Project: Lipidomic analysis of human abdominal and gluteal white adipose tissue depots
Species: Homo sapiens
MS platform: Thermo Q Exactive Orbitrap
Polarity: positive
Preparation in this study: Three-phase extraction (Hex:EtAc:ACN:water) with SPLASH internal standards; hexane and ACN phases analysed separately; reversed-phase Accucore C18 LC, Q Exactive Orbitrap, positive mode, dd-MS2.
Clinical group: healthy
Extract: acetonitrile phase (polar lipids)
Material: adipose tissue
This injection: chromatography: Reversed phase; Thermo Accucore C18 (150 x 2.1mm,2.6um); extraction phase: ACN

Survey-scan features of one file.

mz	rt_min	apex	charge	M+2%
657.5086	12.95	8.1e4	-	-
285.2067	12.95	7.5e4	-	-
717.5648	12.99	4.5e5	-	-
875.6247	12.99	1.5e5	-	-
385.2107	12.99	1.4e5	-	-
526.3629	12.99	1.2e5	-	-
729.5220	12.99	1.1e5	-	-
712.6109	12.99	9.9e4	-	-
577.4816	13.04	1.5e5	-	-
848.6551	13.04	1.1e5	-	-
429.3737	13.04	9.4e4	-	-
720.5550	13.08	1.9e5	1	-
714.5894	13.08	1.8e5	-	-
619.4921	13.08	1.6e5	-	-
614.5362	13.08	1.5e5	-	-
372.1369	13.08	9.3e4	-	-
375.3227	13.08	7.7e4	-	-
714.4711	13.08	7.3e4	-	-
328.2488	13.08	7.0e4	-	-
253.1805	13.08	6.0e4	-	-
776.6178	13.12	3.9e5	1	-
475.4158	13.12	3.6e5	1	-
419.3527	13.12	1.4e5	-	-
531.4780	13.12	1.2e5	-	-
572.4352	13.12	1.1e5	-	-
802.5737	13.17	6.2e5	1	-
824.5560	13.17	2.7e5	1	-
1134.7906	13.17	2.3e5	1	-
831.6970	13.21	2.9e5	1	-
593.4426	13.21	1.1e5	-	-
330.2646	13.21	6.6e4	-	-
408.9201	13.21	6.2e4	-	-
358.1514	13.21	5.9e4	-	-
530.5162	13.26	9.4e4	-	-
488.3595	13.26	6.3e4	-	-
806.6073	13.30	2.4e5	-	-
426.8429	13.30	8.6e4	-	-
359.2056	13.30	7.2e4	-	-
342.8695	13.30	5.9e4	-	-
850.6711	13.35	2.8e5	1	-
300.8961	13.35	2.2e5	-	-
825.6902	13.35	1.5e5	1	-
453.8627	13.35	5.6e4	-	-
846.6239	13.39	4.0e5	1	-
936.7080	13.39	2.7e5	1	-
822.6381	13.39	1.0e5	-	-
504.8613	13.39	9.8e4	-	-
460.3645	13.39	6.0e4	-	-
876.6874	13.44	1.6e5	1	-
272.9452	13.44	1.3e5	-	-
868.6060	13.44	9.5e4	-	-
317.8864	13.44	6.4e4	-	-
614.8205	13.44	6.2e4	-	-
492.8857	13.44	5.6e4	-	-
802.6336	13.49	4.7e5	1	16
818.1910	13.49	1.7e5	1	58
368.8837	13.49	1.7e5	-	-
783.6112	13.49	1.5e5	-	-
756.6365	13.49	1.2e5	-	-
358.8549	13.49	8.8e4	-	-
356.9105	13.49	8.0e4	-	-
411.1201	13.49	6.1e4	-	-
360.1514	13.49	5.9e4	-	-
480.8421	13.49	5.3e4	-	-
643.5292	13.53	5.6e5	1	-
603.5237	13.53	4.2e5	1	-
596.6109	13.53	1.9e5	-	-
698.5942	13.53	1.6e5	-	-
290.8673	13.53	9.9e4	-	-
637.9715	13.53	7.1e4	-	-
615.4878	13.53	6.5e4	-	-
994.7202	13.58	3.2e5	1	-
772.5456	13.58	1.6e5	1	-
709.8267	13.58	7.4e4	-	-
526.8654	13.58	5.7e4	-	-
1108.7752	13.62	5.5e5	1	26
662.5736	13.62	5.1e5	1	-
667.5291	13.62	4.4e5	1	-
1130.7565	13.62	2.4e5	-	-
762.6548	13.62	1.6e5	-	-
970.7291	13.62	1.5e5	-	-
824.5569	13.62	8.7e4	-	-
401.2187	13.62	5.4e4	-	-
962.7235	13.67	2.6e5	1	-
802.5748	13.67	1.9e5	-	-
633.4867	13.67	1.8e5	-	-
805.6815	13.67	1.1e5	-	-
294.2412	13.67	7.7e4	-	-
306.2433	13.67	5.8e4	-	-
821.6525	13.72	4.2e5	1	-
795.6384	13.72	3.9e5	-	-
824.6541	13.72	3.3e5	1	-
826.6679	13.72	2.7e5	1	-
842.5277	13.72	2.6e5	-	-
910.5148	13.72	1.5e5	-	-
372.0669	13.72	6.5e4	-	-
497.4256	13.72	5.7e4	-	-
586.5426	13.76	1.8e5	-	-
852.6852	13.76	1.2e5	-	-
659.4839	13.76	8.9e4	-	-
470.3338	13.76	6.1e4	-	-
591.4975	13.81	4.1e5	1	-
654.5687	13.81	1.7e5	1	-
659.5240	13.81	1.6e5	-	-
324.2177	13.81	1.2e5	-	-
253.1805	13.81	6.4e4	-	-
628.5526	13.85	4.5e5	1	-
633.5084	13.85	4.4e5	1	-
704.5557	13.85	1.7e5	-	-
649.4825	13.85	1.1e5	-	-
842.6635	13.85	8.6e4	-	-
876.8042	13.85	6.6e4	-	-
996.3119	13.90	2.8e5	1	92
941.7797	13.90	1.8e5	-	-
853.6892	13.90	6.6e4	-	-
492.8856	13.90	5.6e4	-	-
756.5920	13.94	3.6e5	1	-
971.6451	13.94	2.3e5	1	-
893.6273	13.94	1.3e5	-	-
920.6459	13.94	1.3e5	-	-
1039.6307	13.94	1.1e5	-	-
1107.6184	13.94	6.4e4	-	-
284.9108	13.94	6.2e4	-	-
370.2958	13.94	5.9e4	-	-
481.4743	13.99	2.4e5	-	-
813.7498	13.99	1.3e5	-	-
409.2728	13.99	6.6e4	-	-
946.7231	14.03	4.5e5	1	22
646.6151	14.03	3.2e5	1	-
668.5975	14.03	2.9e5	1	-
839.7002	14.03	2.7e5	1	-
968.7029	14.03	1.7e5	-	-
726.6252	14.03	9.6e4	-	-
293.1739	14.03	6.1e4	-	-
704.5827	14.08	7.2e4	-	-
920.7132	14.12	3.3e5	1	-
792.6730	14.12	8.1e4	-	-
408.9202	14.16	5.4e4	-	-
766.6566	14.21	1.2e5	-	-
1122.7903	14.25	1.7e5	1	-
782.6085	14.25	1.0e5	-	-
268.1995	14.30	7.0e4	-	-
791.6363	14.34	3.1e5	1	-
774.6023	14.34	2.1e5	1	-
740.6414	14.34	1.4e5	1	-
849.6832	14.34	1.4e5	-	-
838.6331	14.34	7.5e4	-	-
773.5492	14.34	6.6e4	-	-
526.8652	14.34	6.0e4	-	-
299.2225	14.34	5.7e4	-	-
946.7271	14.39	5.4e5	1	19
945.6269	14.39	2.8e5	1	-
680.5832	14.39	1.9e5	-	-
685.5387	14.39	1.7e5	-	-
894.6310	14.39	1.5e5	1	-
867.6101	14.39	1.3e5	-	-
681.4212	14.39	9.3e4	-	-
876.6893	14.39	8.5e4	-	-
374.0640	14.39	7.0e4	-	-
527.4055	14.39	6.6e4	-	-
637.9711	14.39	5.8e4	-	-
1013.6146	14.43	1.3e5	-	-
537.3574	14.43	7.6e4	-	-
1081.6046	14.43	7.2e4	-	-
593.9456	14.43	6.1e4	-	-
623.3060	14.43	6.0e4	-	-
615.9590	14.43	5.9e4	-	-
426.2193	14.43	5.4e4	-	-
620.6000	14.48	2.1e5	-	-
724.9688	14.52	6.1e4	-	-
363.2286	14.52	5.6e4	-	-
390.3226	14.57	5.3e4	-	-
784.6683	14.61	2.7e5	-	-
787.5449	14.61	1.9e5	-	-
806.6500	14.61	1.9e5	-	-
765.5582	14.61	1.8e5	-	-
834.6404	14.61	1.1e5	-	-
605.5136	14.61	6.6e4	-	-
436.8721	14.66	1.3e5	-	-
483.9826	14.66	7.9e4	-	-
878.7023	14.70	3.4e5	1	-
964.7405	14.70	2.2e5	-	-
784.6251	14.70	9.3e4	-	-
385.8742	14.70	5.8e4	-	-
572.8493	14.75	7.4e4	-	-
571.9331	14.75	6.2e4	-	-
553.4613	14.75	5.9e4	-	-
576.5372	14.79	5.6e4	-	-
483.6483	14.84	9.3e4	-	-
408.9200	14.84	6.6e4	-	-
783.5747	14.84	4.9e4	-	-
287.2226	14.84	4.7e4	-	-
1136.8072	14.88	4.5e5	1	-
1158.7887	14.88	1.9e5	1	-
363.2943	14.88	6.8e4	-	-
363.2534	14.88	5.7e4	-	-
356.3898	14.88	5.3e4	-	-
371.1024	14.93	5.7e4	-	-
269.1756	14.93	5.0e4	-	-
495.8353	14.93	4.9e4	-	-
483.3430	14.97	6.6e4	-	-
344.8668	14.97	4.8e4	-	-
385.1792	15.02	1.1e5	-	-
494.8316	15.02	6.7e4	-	-
283.2273	15.02	5.1e4	-	-
638.6580	15.06	4.9e5	1	-
854.7023	15.06	2.5e5	1	-
758.6084	15.06	2.3e5	1	-
631.5557	15.06	1.1e5	-	-
833.7130	15.06	8.1e4	1	-
492.8862	15.06	5.2e4	-	-
298.2466	15.06	5.0e4	-	-
891.6566	15.11	1.7e5	1	-
661.5401	15.11	1.6e5	1	-
645.5450	15.11	9.6e4	-	-
791.6926	15.11	8.0e4	-	-
358.1514	15.11	7.1e4	-	-
402.3589	15.11	5.0e4	-	-
396.9079	15.11	4.9e4	-	-
852.6868	15.16	1.0e5	1	-
637.9723	15.16	5.8e4	-	-
253.1806	15.20	8.2e4	-	-
959.6438	15.20	7.0e4	-	-
300.2178	15.20	4.7e4	-	-
619.5295	15.24	2.2e5	-	-
363.2289	15.24	5.6e4	-	-
363.2944	15.24	5.3e4	-	-
974.7539	15.29	2.5e5	1	-
614.5743	15.29	8.1e4	-	-
314.2782	15.29	4.9e4	-	-
841.7196	15.33	4.3e5	1	16
365.1064	15.33	2.9e5	-	-
648.6312	15.33	2.7e5	1	-
670.6138	15.33	2.1e5	-	-
255.1963	15.33	5.3e4	-	-
340.3948	15.33	4.9e4	-	-
750.7960	15.38	5.0e4	-	-
708.6159	15.42	1.6e5	1	-
948.7459	15.42	1.5e5	1	-
713.5716	15.42	1.3e5	-	-
776.6547	15.42	8.8e4	-	-
344.8668	15.42	5.7e4	-	-
390.3230	15.42	5.1e4	-	-
732.5543	15.42	4.5e4	-	-
694.8346	15.47	5.2e4	-	-
267.1586	15.47	5.0e4	-	-
295.2128	15.47	4.9e4	-	-
357.1479	15.51	3.2e5	-	-
537.5735	15.51	1.7e5	-	-
291.1951	15.51	5.7e4	-	-
682.6005	15.56	2.8e5	1	-
687.5558	15.56	2.2e5	-	-
526.8660	15.65	5.7e4	-	-
375.3230	15.65	5.0e4	-	-
768.6735	15.69	6.2e4	-	-
688.5233	15.69	5.1e4	-	-
787.5403	15.74	3.9e5	1	-
782.5856	15.74	3.5e5	1	-
656.5844	15.74	2.4e5	1	-
692.6574	15.74	9.4e4	-	-
815.7661	15.74	6.8e4	-	-
481.2856	15.74	5.1e4	-	-
905.6714	15.78	3.4e5	1	-
648.6315	15.78	2.1e5	-	-
622.6152	15.78	1.9e5	-	-
644.5974	15.78	1.8e5	-	-
670.6149	15.78	1.5e5	-	-
922.6634	15.78	8.7e4	-	-
895.6420	15.78	8.1e4	-	-
476.3308	15.78	6.3e4	-	-
553.3920	15.78	5.1e4	-	-
973.6595	15.83	1.3e5	1	-
815.6387	15.83	9.9e4	-	-
483.9828	15.83	8.3e4	-	-
1041.6466	15.83	7.7e4	-	-
255.1963	15.83	4.4e4	-	-
812.7020	15.87	1.6e5	-	-
385.8741	15.96	5.3e4	-	-
409.2729	16.01	5.0e4	-	-
746.5680	16.01	4.6e4	-	-
353.2694	16.05	5.6e4	-	-
562.8196	16.05	4.7e4	-	-
829.7185	16.09	4.3e5	1	16
724.9684	16.09	5.3e4	-	-
426.2194	16.14	5.1e4	-	-
333.3355	16.14	4.7e4	-	-
743.5957	16.18	1.7e5	-	-
317.1158	16.18	8.7e4	-	-
980.2813	16.23	5.4e5	1	88
721.6133	16.23	2.6e5	-	-
343.1323	16.23	1.6e5	-	-
856.7171	16.23	1.3e5	1	-
372.0670	16.23	6.2e4	-	-
372.1673	16.23	6.0e4	-	-
637.9721	16.23	5.3e4	-	-
880.7622	16.23	4.7e4	-	-
659.5165	16.23	4.1e4	-	-
867.7857	16.27	5.9e4	-	-
615.9594	16.27	5.7e4	-	-
295.2128	16.27	4.9e4	-	-
862.7517	16.27	4.5e4	-	-
685.6190	16.32	8.9e4	-	-
507.1394	16.32	8.2e4	-	-
270.3163	16.32	4.4e4	-	-
689.5711	16.36	1.3e5	1	-
668.6570	16.36	6.3e4	-	-
629.5561	16.36	5.4e4	-	-
314.2780	16.36	4.9e4	-	-
271.1900	16.36	4.8e4	-	-
688.5232	16.36	4.6e4	-	-
636.6310	16.41	8.4e4	-	-
684.6158	16.45	1.9e5	-	-
351.2443	16.45	6.2e4	-	-
851.6998	16.45	4.9e4	-	-
505.3918	16.45	4.5e4	-	-
270.2151	16.49	5.6e4	-	-
888.7680	16.49	4.8e4	-	-
736.6473	16.54	2.3e5	1	-
741.6029	16.54	1.9e5	1	-
891.7870	16.54	5.1e4	-	-
855.8316	16.54	4.9e4	-	-
576.5373	16.54	4.8e4	-	-
710.6314	16.58	2.2e5	1	-
715.5873	16.58	1.7e5	1	-
255.1963	16.58	5.2e4	-	-
476.3091	16.58	4.8e4	-	-
341.2331	16.58	4.3e4	-	-
647.5604	16.63	1.6e5	-	-
793.6340	16.63	6.5e4	-	-
895.7398	16.63	5.6e4	-	-
575.1271	16.63	4.9e4	-	-
317.8864	16.63	4.8e4	-	-
400.1828	16.63	4.2e4	-	-
823.7599	16.67	5.7e4	-	-
475.3111	16.67	5.6e4	-	-
582.8644	16.72	5.1e4	-	-
307.1907	16.72	4.3e4	-	-
767.6185	16.76	1.3e5	-	-
762.6628	16.76	1.3e5	1	-
445.6376	16.81	7.2e4	-	-
672.5279	16.81	4.5e4	-	-
538.5405	16.85	5.5e4	-	-
550.4185	16.85	4.5e4	-	-
670.5639	16.85	4.3e4	-	-
390.3229	16.85	4.1e4	-	-
476.9078	16.90	5.4e4	-	-
402.3588	16.90	5.4e4	-	-
551.5053	16.90	5.0e4	-	-
271.1896	16.90	4.9e4	-	-
565.6046	16.95	2.2e5	-	-
587.5862	16.95	7.7e4	-	-
701.4116	16.95	6.1e4	-	-
429.8446	16.95	5.2e4	-	-
845.8020	16.95	4.8e4	-	-
251.1643	16.95	4.0e4	-	-
301.2939	16.99	4.8e4	-	-
737.5762	17.04	2.2e5	-	-
650.6465	17.04	1.6e5	-	-
672.6285	17.04	1.4e5	-	-
729.6023	17.04	6.7e4	-	-
340.3947	17.04	4.5e4	-	-
1055.3007	17.08	5.5e5	1	58
1054.3000	17.08	5.1e5	-	-
732.6188	17.08	1.7e5	-	-
724.6467	17.08	6.9e4	-	-
255.9787	17.08	5.4e4	-	-
282.2800	17.08	4.9e4	-	-
460.9258	17.13	5.4e4	-	-
755.6190	17.13	5.4e4	-	-
659.5160	17.13	4.8e4	-	-
298.2465	17.13	4.7e4	-	-
269.1755	17.13	4.6e4	-	-
744.6554	17.17	8.9e4	-	-
698.6310	17.17	6.1e4	-	-
880.7609	17.17	4.7e4	-	-
843.7358	17.22	2.1e5	1	-
737.5499	17.22	9.2e4	-	-
427.2466	17.22	5.3e4	-	-
654.5691	17.22	5.2e4	-	-
504.3215	17.22	5.2e4	-	-
505.3916	17.26	5.5e4	-	-
311.1274	17.26	4.1e4	-	-
439.1515	17.31	1.3e5	-	-
878.8183	17.31	5.9e4	-	-
341.2332	17.31	4.8e4	-	-
300.2179	17.35	5.3e4	-	-
314.2780	17.35	5.0e4	-	-
470.3340	17.40	5.5e4	-	-
396.9080	17.40	5.3e4	-	-
890.7828	17.44	8.4e4	1	-
895.7407	17.44	6.7e4	-	-
453.1672	17.44	6.1e4	-	-
698.5952	17.44	5.7e4	-	-
670.5635	17.44	4.6e4	-	-
738.6627	17.49	4.0e5	1	-
743.6180	17.49	3.4e5	1	-
252.0509	17.49	6.1e4	-	-
578.3754	17.49	5.7e4	-	-
356.3897	17.49	5.6e4	-	-
360.1514	17.49	5.3e4	-	-
